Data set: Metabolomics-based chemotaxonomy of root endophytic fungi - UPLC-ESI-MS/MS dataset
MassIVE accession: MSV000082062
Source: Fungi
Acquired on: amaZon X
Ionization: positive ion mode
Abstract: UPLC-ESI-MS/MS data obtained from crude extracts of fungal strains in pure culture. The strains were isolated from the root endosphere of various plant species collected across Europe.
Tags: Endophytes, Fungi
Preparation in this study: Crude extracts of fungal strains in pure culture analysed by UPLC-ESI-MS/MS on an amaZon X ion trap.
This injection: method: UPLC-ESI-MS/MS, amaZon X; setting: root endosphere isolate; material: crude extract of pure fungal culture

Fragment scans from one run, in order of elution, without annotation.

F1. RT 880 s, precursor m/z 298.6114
Mass rel_int
100.113 33.9
150.893 8.3
153.959 41.6
209.110 9.7
247.210 38.4
252.836 63.3
265.241 100.0

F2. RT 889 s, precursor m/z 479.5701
Mass rel_int
197.084 100.0
239.060 39.2
311.115 35.0
325.191 20.2
346.272 24.7
349.266 44.2
355.086 21.9
377.120 29.3
378.200 20.8
409.053 26.0
411.055 22.1
430.389 27.3
433.177 22.2
435.408 88.7
442.364 28.6
451.273 23.3
460.215 46.0
461.267 37.2
461.499 21.3
462.256 65.6
463.172 40.6
463.342 38.5

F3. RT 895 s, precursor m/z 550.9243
Mass rel_int
293.137 6.3
297.147 2.9
297.358 2.8
298.336 100.0
299.313 25.3
325.042 3.9
343.176 3.6
393.141 9.6
395.265 3.0
424.159 3.8
425.141 3.8
461.346 3.5
465.199 6.3
466.197 5.0
505.334 2.7
506.276 3.0
531.383 4.0
532.568 3.4
533.114 2.7
533.402 5.2
534.303 5.6
535.363 10.6

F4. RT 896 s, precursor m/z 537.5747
Mass rel_int
197.104 13.0
197.988 2.5
213.077 6.9
215.016 2.0
237.195 1.3
253.096 1.7
255.097 100.0
256.119 11.8
257.230 1.9
407.262 1.5
449.334 1.8
463.116 1.5
471.241 1.7
477.178 1.4
489.256 1.5
491.371 1.5
492.664 2.6
493.557 1.4
495.310 1.8
497.303 1.4
520.408 2.5
522.304 1.6

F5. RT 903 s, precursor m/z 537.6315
Mass rel_int
197.095 11.6
198.047 2.7
213.033 7.8
214.036 1.4
255.114 100.0
256.079 10.8
256.212 2.8
261.050 1.4
284.334 1.4
304.115 1.3
324.339 1.4
349.145 2.9
373.131 1.9
453.004 1.8
463.082 2.1
468.658 1.8
491.018 1.4
491.362 3.1
492.298 2.2
497.218 10.2
519.267 4.1
520.494 1.8

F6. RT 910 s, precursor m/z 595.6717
Mass rel_int
213.060 3.9
214.169 1.4
255.147 33.7
256.101 5.8
257.115 1.3
271.131 17.9
272.096 2.5
313.164 100.0
314.155 15.8
315.106 1.7
339.272 1.2
447.226 1.2
460.250 1.1

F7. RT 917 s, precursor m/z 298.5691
Mass rel_int
101.084 74.5
199.897 100.0
238.173 9.4
269.178 96.1
281.256 56.6
282.334 76.7

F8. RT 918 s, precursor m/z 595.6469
Mass rel_int
212.915 1.7
213.153 1.7
255.111 19.1
256.155 3.1
271.092 15.8
272.127 2.6
312.151 2.1
313.147 100.0
314.134 15.9
315.169 3.2
355.098 1.3
449.329 2.8
456.210 1.0
526.929 1.4
537.433 1.6
549.464 1.1
577.176 1.7
586.803 1.1

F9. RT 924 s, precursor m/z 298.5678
Mass rel_int
142.834 29.6
185.926 15.2
186.115 73.3
193.210 71.9
238.294 61.8
239.210 100.0
252.137 44.8

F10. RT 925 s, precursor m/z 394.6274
Mass rel_int
114.984 1.6
119.107 1.4
133.059 1.0
134.106 100.0
135.045 7.9
146.103 1.2
170.097 1.6
251.033 2.7
252.141 2.7
268.098 1.8
282.195 6.7
308.146 2.1
309.057 1.8
322.222 29.5
323.239 40.7
324.263 8.9
335.116 1.4
377.172 1.2

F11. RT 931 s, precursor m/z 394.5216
Mass rel_int
134.106 51.1
185.114 4.4
199.104 6.8
223.083 4.2
227.078 4.0
251.116 5.4
253.168 4.2
267.186 24.6
268.123 100.0
269.094 25.9
270.161 10.0
283.205 6.0
291.253 6.3
309.199 9.1
322.213 7.0
323.198 17.1
324.233 5.3
335.170 15.9
349.230 5.8
375.215 5.0
377.037 4.6
377.293 4.2

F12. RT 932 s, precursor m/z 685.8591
Mass rel_int
215.959 50.7
329.084 59.8
354.992 46.5
456.334 53.2
461.523 41.2
513.219 43.4
515.090 52.0
517.866 41.9
531.928 75.8
557.178 46.1
585.366 83.9
601.303 64.4
611.277 69.9
625.218 50.3
634.491 49.0
637.303 47.0
640.183 90.6
667.241 41.3
679.803 44.4
681.374 80.6
681.774 70.5
683.443 100.0

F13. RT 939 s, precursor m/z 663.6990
Mass rel_int
336.109 1.2
495.241 24.0
496.210 18.6
497.236 5.8
543.243 1.1
549.284 2.0
551.293 85.8
551.754 1.1
552.256 35.2
552.769 1.5
553.278 8.7
607.304 100.0
607.701 3.6
607.929 1.7
608.275 24.6
609.275 3.6

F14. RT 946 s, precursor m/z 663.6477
Mass rel_int
218.070 2.0
336.186 6.6
405.174 1.8
419.241 1.3
449.250 3.0
489.305 1.7
495.242 22.1
496.228 12.7
497.173 2.4
543.284 2.3
544.375 1.5
549.310 8.8
550.230 2.5
551.255 72.5
551.737 2.1
552.271 37.9
553.199 3.4
553.434 1.3
607.321 100.0
608.299 26.1
609.176 1.4
661.473 3.9

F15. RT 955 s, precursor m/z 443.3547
Mass rel_int
174.975 19.1
247.111 19.5
261.094 60.0
301.165 22.7
308.754 18.1
311.262 31.5
313.175 34.3
315.098 23.4
354.204 20.8
382.265 22.4
383.304 16.7
384.325 18.2
385.302 100.0
395.257 21.3
399.157 26.9
407.398 23.8
423.293 34.4
424.280 75.4
425.203 34.0
425.468 26.6
427.287 36.4
441.341 33.7

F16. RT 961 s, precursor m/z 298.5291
Mass rel_int
135.084 85.2
156.080 16.5
163.116 50.4
187.022 46.6
189.116 100.0
270.083 20.3
278.986 21.0

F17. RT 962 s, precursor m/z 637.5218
Mass rel_int
237.077 2.8
255.113 2.9
295.138 16.3
297.154 12.1
298.201 3.6
313.124 11.5
355.197 57.6
356.195 8.0
490.454 3.9
491.195 3.3
519.328 22.1
520.252 6.6
535.255 4.3
553.248 5.4
577.415 100.0
578.421 39.9
579.331 5.6
591.354 3.9
595.192 2.8
603.460 6.8
604.630 3.0
635.445 12.0

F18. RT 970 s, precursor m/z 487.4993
Mass rel_int
190.104 19.0
264.114 39.5
287.145 27.5
305.074 100.0
306.095 19.1
315.113 18.2
345.109 15.3
399.232 18.4
405.223 19.1
420.696 17.3
429.290 76.8
430.382 15.1
431.233 17.7
440.286 18.2
441.112 27.7
445.372 21.9
468.410 22.1
469.329 30.1
471.264 65.5
480.443 15.8
485.310 70.2
485.516 15.7

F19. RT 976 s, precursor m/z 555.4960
Mass rel_int
228.964 2.4
273.036 2.8
275.165 2.5
283.120 2.4
287.165 2.5
314.150 2.6
327.222 6.4
371.264 9.2
439.303 2.1
442.373 2.1
461.397 19.1
462.333 2.8
477.293 3.2
509.355 3.2
511.149 2.2
514.484 2.2
519.376 100.0
520.401 29.6
521.393 4.6
537.417 2.4
539.392 5.5
540.249 3.0

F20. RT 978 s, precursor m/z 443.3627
Mass rel_int
187.158 18.3
217.053 17.9
225.097 19.0
226.842 19.2
261.147 84.2
283.110 18.0
306.765 29.2
315.094 22.4
357.089 17.6
367.237 40.9
376.835 19.6
381.314 22.5
385.225 100.0
396.235 27.5
397.197 26.6
399.121 42.1
399.414 21.4
425.185 27.7
426.268 62.0
426.970 16.8
427.289 30.7
441.299 47.6

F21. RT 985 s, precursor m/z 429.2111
Mass rel_int
231.092 3.4
261.192 8.9
283.179 4.6
299.260 3.9
301.091 5.6
309.280 29.6
311.256 100.0
312.259 3.8
314.960 6.2
324.296 6.5
347.116 3.3
369.207 3.7
371.306 23.8
381.301 6.7
385.153 6.1
393.118 5.6
409.174 11.6
410.169 3.4
411.198 4.5
411.452 4.3
413.241 6.5
427.266 6.5

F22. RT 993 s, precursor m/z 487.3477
Mass rel_int
191.046 32.9
205.053 22.8
243.014 20.4
261.110 28.1
264.083 50.0
305.107 100.0
359.102 23.4
403.135 26.0
426.255 26.8
429.266 85.7
430.244 24.4
431.240 33.7
441.259 38.7
450.221 21.9
457.284 21.3
467.281 20.1
467.442 21.5
468.240 38.9
469.241 36.1
470.381 31.3
471.266 87.2
485.348 80.4

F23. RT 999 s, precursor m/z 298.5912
Mass rel_int
159.866 66.1
216.021 42.5
229.083 16.4
251.200 3.8
255.178 100.0
281.052 26.5

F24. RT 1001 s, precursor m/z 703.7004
Mass rel_int
243.010 10.9
352.867 19.3
419.135 72.4
447.335 12.3
503.172 18.4
545.835 20.1
569.321 100.0
570.361 23.5
574.457 13.1
577.282 33.8
587.804 16.0
591.491 23.2
618.116 11.0
635.453 17.4
640.115 11.1
656.847 16.6
684.359 11.3
684.930 30.1
685.363 32.0
693.214 13.9
694.803 11.5
701.438 24.2

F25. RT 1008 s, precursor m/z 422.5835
Mass rel_int
120.143 2.4
133.099 1.5
134.111 17.8
135.128 1.7
148.098 6.6
162.102 2.2
195.049 1.7
296.092 2.2
296.248 2.2
321.110 3.6
322.174 8.2
323.234 1.2
336.254 100.0
337.232 35.5
338.238 3.6
350.270 10.2
351.311 5.8
365.299 1.7
377.051 2.2
377.366 2.0
378.286 2.8
407.243 1.4

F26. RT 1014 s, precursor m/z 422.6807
Mass rel_int
120.158 1.3
133.096 1.2
134.131 8.4
148.111 12.8
149.143 2.0
162.090 4.7
176.122 2.8
195.080 2.7
296.210 4.0
321.071 3.1
322.257 10.8
323.268 3.8
336.267 100.0
337.235 28.8
338.215 7.9
350.206 12.7
351.302 5.6
364.251 2.1
375.313 1.2
377.237 3.5
378.236 1.2
405.084 1.8

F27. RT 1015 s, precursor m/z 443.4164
Mass rel_int
205.999 20.6
238.866 23.1
261.084 81.5
275.753 26.4
306.788 34.2
308.792 44.0
309.103 25.2
314.172 21.3
315.678 26.4
325.025 20.8
374.110 22.3
375.065 35.4
377.158 46.1
382.149 24.6
383.280 25.5
385.215 100.0
393.054 30.1
399.144 74.5
424.440 38.6
425.330 39.2
427.191 36.8
441.407 26.3

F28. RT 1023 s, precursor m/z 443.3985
Mass rel_int
215.269 57.0
261.099 100.0
271.067 44.7
275.084 22.1
306.814 23.3
311.223 26.5
315.129 26.4
317.142 23.9
355.154 23.0
356.931 30.0
374.781 20.4
382.461 31.9
383.206 36.2
385.221 83.4
386.229 28.3
394.122 33.3
396.185 32.8
407.279 22.8
423.340 25.4
424.399 28.4
427.365 31.2
441.260 40.6

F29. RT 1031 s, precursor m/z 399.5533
Mass rel_int
147.124 35.2
150.027 14.5
199.031 52.8
217.120 35.4
283.165 16.9
296.278 37.0
299.110 100.0
300.141 14.2
311.226 70.5
313.115 23.0
315.170 14.8
337.343 14.7
340.390 31.5
341.054 15.9
341.289 17.2
342.266 53.3
353.098 14.8
380.181 13.9
382.317 26.0
383.358 22.4
384.361 19.3
397.389 21.2

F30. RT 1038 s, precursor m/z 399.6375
Mass rel_int
145.120 17.6
147.046 18.5
163.991 26.2
199.010 51.6
212.097 20.0
217.089 18.8
232.985 19.9
256.152 15.0
270.077 16.9
283.210 29.9
296.205 53.3
297.143 15.8
299.074 85.5
311.242 100.0
314.198 18.3
341.236 52.5
342.270 14.3
343.274 19.7
353.218 18.8
380.166 13.9
381.381 36.9
382.313 19.7
